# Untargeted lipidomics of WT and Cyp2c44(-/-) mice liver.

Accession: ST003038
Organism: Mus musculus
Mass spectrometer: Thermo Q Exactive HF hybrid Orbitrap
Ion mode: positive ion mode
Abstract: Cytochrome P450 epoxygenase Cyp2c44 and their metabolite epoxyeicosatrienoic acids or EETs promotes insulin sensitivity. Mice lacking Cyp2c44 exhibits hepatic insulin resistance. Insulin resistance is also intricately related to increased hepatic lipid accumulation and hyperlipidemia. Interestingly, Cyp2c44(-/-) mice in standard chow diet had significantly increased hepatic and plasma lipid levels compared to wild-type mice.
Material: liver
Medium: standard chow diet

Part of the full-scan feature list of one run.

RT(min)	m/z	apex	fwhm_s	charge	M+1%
9.42	912.710	1.8e6	5	1	48
9.42	794.684	9.9e5	7	-	-
9.44	886.752	7.5e6	7	1	57
9.44	700.625	5.1e6	4	1	51
9.44	746.630	4.3e6	4	1	52
9.44	1488.990	2.0e6	4	1	98
9.44	923.772	1.5e6	4	1	58
9.44	861.743	1.5e6	6	-	-
9.44	869.726	1.2e6	6	1	69
9.44	949.783	1.1e6	5	1	96
9.45	906.777	7.6e6	6	1	64
9.45	804.685	6.9e6	4	1	57
9.45	912.767	6.4e6	8	1	57
9.45	654.604	4.4e6	4	1	41
9.45	647.505	1.9e6	3	1	50
9.45	680.620	1.7e6	5	1	40
9.45	1497.976	1.6e6	3	1	75
9.45	1023.811	1.6e6	3	-	-
9.45	1438.970	1.5e6	3	1	86
9.45	734.632	1.5e6	8	1	56
9.45	383.330	1.4e6	6	-	-
9.45	255.211	1.2e6	3	-	-
9.45	1049.829	1.0e6	4	-	-
9.45	597.490	9.3e5	4	-	-
9.45	1447.960	9.1e5	3	-	-
9.47	862.693	5.0e6	6	1	66
9.47	964.739	3.9e6	5	1	74
9.47	932.792	3.5e6	7	1	58
9.47	778.803	1.8e6	4	1	56
9.47	860.738	1.4e6	8	-	-
9.47	876.877	1.1e6	7	1	74
9.47	628.587	9.8e5	3	-	-
9.47	433.331	9.5e5	9	-	-
9.48	914.725	8.6e6	5	1	65
9.48	936.767	8.0e6	6	1	66
9.48	872.711	7.9e6	4	1	55
9.48	938.781	6.8e6	6	1	62
9.48	813.685	5.2e6	4	1	38
9.48	202.216	4.3e6	7	1	15
9.48	810.664	3.7e6	6	1	54
9.48	962.781	3.7e6	6	1	60
9.48	836.679	2.9e6	7	-	-
9.48	748.646	2.9e6	5	1	52
9.48	964.794	2.8e6	6	1	70
9.48	1258.234	2.7e6	4	1	92
9.48	934.807	2.2e6	7	1	60
9.48	938.724	1.6e6	6	1	69
9.48	702.640	1.5e6	5	-	-
9.48	768.558	1.4e6	8	-	-
9.48	1541.019	1.3e6	4	1	100
9.48	999.807	1.2e6	4	-	-
9.48	730.613	1.2e6	4	-	-
9.48	982.806	1.1e6	6	1	70
9.48	958.805	1.1e6	6	1	62
9.48	445.367	1.1e6	7	-	-
9.48	958.750	1.0e6	3	1	74
9.48	1284.248	9.7e5	3	1	95
9.48	318.191	9.5e5	19	-	-
9.49	888.710	9.1e6	4	1	63
9.49	846.696	8.4e6	4	1	55
9.49	748.792	7.0e6	3	1	51
9.49	828.652	6.7e6	3	1	48
9.49	916.797	6.3e6	4	1	64
9.49	760.646	6.1e6	4	1	54
9.49	786.662	4.8e6	5	-	-
9.49	798.663	4.6e6	4	1	52
9.49	429.372	4.3e6	7	1	29
9.49	696.615	3.9e6	3	-	-
9.49	864.766	3.0e6	5	1	63
9.49	539.445	2.2e6	7	-	-
9.49	369.351	2.2e6	10	1	29
9.49	855.745	1.8e6	4	1	65
9.49	557.456	1.7e6	7	1	41
9.49	214.089	1.7e6	21	-	-
9.49	283.206	1.7e6	7	1	27
9.49	1452.988	1.5e6	3	1	84
9.49	644.635	1.4e6	4	-	-
9.49	555.440	1.3e6	8	1	42
9.49	898.723	1.2e6	4	1	51
9.49	850.692	1.2e6	3	-	-
9.49	824.679	1.2e6	5	1	82
9.49	698.611	1.1e6	3	-	-
9.51	694.636	9.3e6	3	1	42
9.51	839.697	4.6e6	5	-	-
9.51	720.651	2.5e6	4	-	-
9.51	573.452	2.0e6	4	1	45
9.51	1043.786	1.8e6	5	-	-
9.51	1414.970	1.3e6	3	-	-
9.52	642.604	9.0e6	4	1	47
9.52	678.640	6.7e6	3	-	-
9.52	497.471	5.3e6	4	1	37
9.52	1016.770	3.6e6	6	1	71
9.53	843.733	6.5e6	5	1	54
9.53	1449.977	3.7e6	6	1	95
9.53	626.609	2.9e6	4	1	39
9.55	227.179	6.4e6	4	1	18
9.55	214.172	3.4e6	4	-	-
9.55	241.194	1.6e6	4	-	-
9.55	300.990	1.2e6	13	-	-
9.55	367.336	9.8e5	9	-	-
